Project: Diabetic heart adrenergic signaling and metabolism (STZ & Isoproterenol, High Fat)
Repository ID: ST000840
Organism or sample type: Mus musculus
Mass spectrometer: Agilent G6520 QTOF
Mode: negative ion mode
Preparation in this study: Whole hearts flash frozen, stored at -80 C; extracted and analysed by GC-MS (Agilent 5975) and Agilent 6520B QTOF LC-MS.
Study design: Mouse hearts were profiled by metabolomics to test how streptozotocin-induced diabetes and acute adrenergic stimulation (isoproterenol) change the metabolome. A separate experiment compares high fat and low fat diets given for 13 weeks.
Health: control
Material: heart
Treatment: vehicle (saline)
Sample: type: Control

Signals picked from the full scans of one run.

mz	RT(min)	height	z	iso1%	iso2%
345.080	10.37	1.2e3	-	-	-
777.541	10.37	1.0e3	1	69	-
152.879	10.39	3.9e3	-	-	-
274.050	10.39	1.3e3	-	-	-
987.458	10.39	9.3e2	-	-	-
750.527	10.41	1.8e3	1	54	-
984.458	10.41	1.3e3	-	-	-
703.487	10.41	1.0e3	-	-	-
330.747	10.41	8.0e2	-	-	-
959.955	10.42	1.9e3	-	-	-
136.888	10.42	1.7e3	-	-	-
135.026	10.42	1.5e3	-	-	-
442.667	10.42	1.4e3	-	-	-
249.031	10.42	1.3e3	-	-	-
257.918	10.42	1.0e3	-	-	-
96.919	10.42	8.9e2	-	-	-
258.914	10.44	3.4e3	1	23	18
272.789	10.44	2.0e3	-	-	-
328.748	10.44	1.9e3	-	-	-
210.837	10.44	1.6e3	-	-	-
208.839	10.44	1.4e3	-	-	-
504.622	10.44	1.1e3	-	-	-
821.453	10.44	1.1e3	-	-	-
446.663	10.44	1.1e3	-	-	-
330.914	10.44	1.0e3	-	-	-
336.088	10.44	9.9e2	-	-	-
819.557	10.44	9.3e2	-	-	-
212.834	10.44	9.2e2	-	-	-
187.099	10.44	8.7e2	-	-	-
558.581	10.44	8.0e2	-	-	-
232.113	10.46	3.2e3	-	-	-
208.928	10.46	2.3e3	-	-	-
444.664	10.46	1.7e3	-	-	-
502.622	10.46	1.5e3	-	-	-
986.457	10.46	1.3e3	-	-	-
562.578	10.46	1.1e3	-	-	-
160.837	10.46	8.6e2	-	-	-
926.501	10.47	3.2e3	1	53	68
247.035	10.47	3.1e3	1	18	-
944.492	10.47	2.4e3	-	-	-
127.043	10.47	1.5e3	-	-	-
560.580	10.47	1.2e3	-	-	-
274.046	10.47	1.1e3	-	-	-
759.131	10.47	1.1e3	1	44	86
217.112	10.47	8.2e2	-	-	-
336.891	10.47	8.2e2	-	-	-
701.175	10.49	4.0e3	1	27	46
312.900	10.49	2.2e3	-	-	-
232.919	10.49	1.9e3	-	-	-
304.089	10.49	1.8e3	-	-	-
820.454	10.49	1.8e3	-	-	-
254.027	10.49	1.3e3	-	-	-
210.925	10.49	1.2e3	-	-	-
160.057	10.49	1.2e3	-	-	-
314.897	10.49	1.1e3	-	-	-
324.755	10.49	1.1e3	-	-	-
1044.414	10.49	8.4e2	-	-	-
386.705	10.49	8.2e2	-	-	-
162.835	10.49	8.2e2	-	-	-
286.904	10.49	7.8e2	-	-	-
150.882	10.51	3.6e3	-	-	-
863.539	10.51	2.3e3	-	-	-
195.038	10.51	2.1e3	-	-	-
818.553	10.51	1.7e3	1	57	-
164.035	10.51	1.2e3	-	-	-
401.145	10.51	1.1e3	-	-	-
130.078	10.51	7.9e2	-	-	-
991.932	10.52	9.1e2	-	-	-
469.091	10.52	8.9e2	-	-	-
822.454	10.52	8.6e2	-	-	-
269.970	10.52	8.4e2	-	-	-
135.891	10.52	7.9e2	-	-	-
637.190	10.52	7.8e2	-	-	-
982.551	10.54	2.0e3	-	-	-
985.545	10.54	1.6e3	-	-	-
269.972	10.56	1.7e3	-	-	-
288.978	10.56	8.8e2	-	-	-
258.842	10.57	2.7e3	-	-	-
968.525	10.57	9.9e2	1	51	-
198.952	10.57	9.0e2	-	-	-
316.799	10.57	8.6e2	-	-	-
260.838	10.57	8.4e2	-	-	-
256.845	10.59	2.3e3	-	-	-
198.887	10.61	3.1e3	-	-	-
180.922	10.61	2.7e3	-	-	-
181.001	10.61	1.1e3	-	-	-
344.842	10.61	1.1e3	-	-	-
167.037	10.61	1.0e3	-	-	-
503.161	10.61	9.5e2	1	33	-
304.849	10.62	2.2e3	-	-	-
240.876	10.62	1.6e3	-	-	-
162.956	10.62	1.4e3	-	-	-
346.838	10.62	9.0e2	-	-	-
334.888	10.62	7.8e2	-	-	-
286.885	10.64	1.9e3	-	-	-
190.989	10.64	1.8e3	-	-	-
294.896	10.64	1.7e3	-	-	-
248.888	10.64	1.6e3	-	-	-
364.805	10.64	9.0e2	-	-	-
859.493	10.64	8.0e2	1	67	-
